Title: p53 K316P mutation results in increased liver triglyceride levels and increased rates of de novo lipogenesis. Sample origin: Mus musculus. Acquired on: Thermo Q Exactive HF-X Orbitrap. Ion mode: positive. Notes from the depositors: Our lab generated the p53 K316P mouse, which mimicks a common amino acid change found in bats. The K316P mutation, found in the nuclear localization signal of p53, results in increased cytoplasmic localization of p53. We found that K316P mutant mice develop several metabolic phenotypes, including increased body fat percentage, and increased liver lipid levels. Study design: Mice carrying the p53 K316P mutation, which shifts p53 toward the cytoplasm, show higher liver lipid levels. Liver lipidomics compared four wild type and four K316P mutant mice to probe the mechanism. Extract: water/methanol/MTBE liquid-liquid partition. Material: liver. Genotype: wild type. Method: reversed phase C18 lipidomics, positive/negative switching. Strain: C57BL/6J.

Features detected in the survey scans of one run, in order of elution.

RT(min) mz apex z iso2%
10.45 811.0224 9.4e6 - -
10.47 496.3398 4.6e6 - -
10.49 1643.1812 7.7e6 - -
10.49 1607.1774 6.7e6 - -
10.51 550.6285 1.4e7 1 -
10.54 783.6373 1.9e7 1 -
10.54 757.6231 1.6e7 - -
10.54 655.5662 1.4e7 - -
10.54 797.5871 7.6e6 - -
10.56 1634.2144 2.1e7 1 -
10.56 824.5549 9.5e6 - -
10.56 1584.1865 8.8e6 - -
10.56 218.6807 7.3e6 - -
10.58 218.6740 9.8e6 - -
10.58 792.3414 5.2e6 - -
10.60 524.3712 8.0e6 - -
10.64 1529.1365 1.2e7 - -
10.66 330.2791 2.5e7 1 -
10.66 310.3104 1.5e7 1 -
10.66 361.2739 8.0e6 - -
10.66 806.5107 7.9e6 - -
10.66 482.3241 7.5e6 - -
10.69 684.5564 2.6e7 1 -
10.69 1558.0718 2.1e7 1 -
10.69 339.2894 1.6e7 - -
10.69 667.5306 1.4e7 - -
10.69 623.5038 1.0e7 1 -
10.71 1604.1624 2.6e7 1 -
10.71 282.2791 2.3e7 1 -
10.71 791.6145 1.9e7 - -
10.71 385.2739 1.3e7 1 -
10.71 281.2950 7.2e6 - -
10.71 1646.2122 6.2e6 1 -
10.71 1543.1557 3.3e6 - -
10.73 1544.0968 2.3e7 1 -
10.73 772.5833 1.4e7 - -
10.73 850.5733 8.6e6 1 -
10.75 665.5508 1.6e7 1 -
10.75 635.5399 1.1e7 1 -
10.75 1607.2117 1.0e7 1 -
10.75 1590.1700 7.7e6 1 -
10.75 1618.1814 5.5e6 1 -
10.75 1462.0886 5.5e6 1 -
10.75 218.6717 2.9e6 - -
10.77 1550.1174 1.3e7 1 -
10.79 1568.1664 2.9e7 1 75
10.79 1510.0846 2.4e7 1 -
10.79 1586.2144 2.3e7 1 -
10.79 850.6296 1.9e7 1 14
10.79 1610.2174 1.7e7 1 -
10.79 306.2791 1.4e7 - -
10.79 611.5409 1.2e7 1 -
10.79 1518.1514 1.1e7 1 -
10.79 1502.1147 5.6e6 1 -
10.81 771.6384 2.1e7 - -
10.81 1534.0839 1.2e7 1 -
10.81 1544.1640 9.4e6 - -
10.81 764.6165 9.1e6 1 -
10.81 782.5114 8.0e6 1 -
10.81 846.5979 7.4e6 1 -
10.81 723.4943 4.2e6 - -
10.84 1526.1203 2.0e7 1 -
10.84 804.5910 2.3e6 - -
10.86 1532.2039 2.0e7 1 49
10.86 1506.1863 9.8e6 1 44
10.86 840.5762 6.4e6 1 -
10.86 829.6793 5.7e6 - -
10.86 1576.1282 4.8e6 - -
10.88 1482.9054 2.7e7 1 43
10.88 742.5725 1.8e7 1 -
10.88 848.6543 1.8e7 1 -
10.88 780.5872 1.7e7 1 -
10.88 1504.8877 1.3e7 1 39
10.88 1609.2345 1.2e7 - -
10.88 818.6029 1.0e7 1 -
10.88 816.5508 8.2e6 1 -
10.88 1466.1941 7.7e6 - -
10.88 427.2848 7.4e6 - -
10.88 1674.2422 6.8e6 1 67
10.88 1464.8960 6.3e6 1 -
10.88 1560.1022 5.3e6 - -
10.88 1673.2317 2.7e6 - -
10.88 683.4964 2.1e6 - -
10.88 1585.1121 2.0e6 - -
10.88 716.5238 1.9e6 - -
10.88 832.6246 1.8e6 - -
10.90 1564.1354 1.9e7 1 56
10.90 1662.2446 1.5e7 1 67
10.90 1562.1142 1.2e7 1 -
10.90 1520.2060 1.0e7 1 -
10.90 663.4548 8.3e6 - -
10.90 900.5886 7.2e6 1 -
10.90 1701.2622 7.0e6 - -
10.90 764.5234 5.2e6 1 -
10.90 1630.1830 4.6e6 1 -
10.90 1588.2288 4.5e6 - -
10.90 1588.1203 4.3e6 1 -
10.90 540.5351 2.7e6 - -
10.92 599.5038 3.0e7 1 -
10.92 1570.1803 2.1e7 1 -
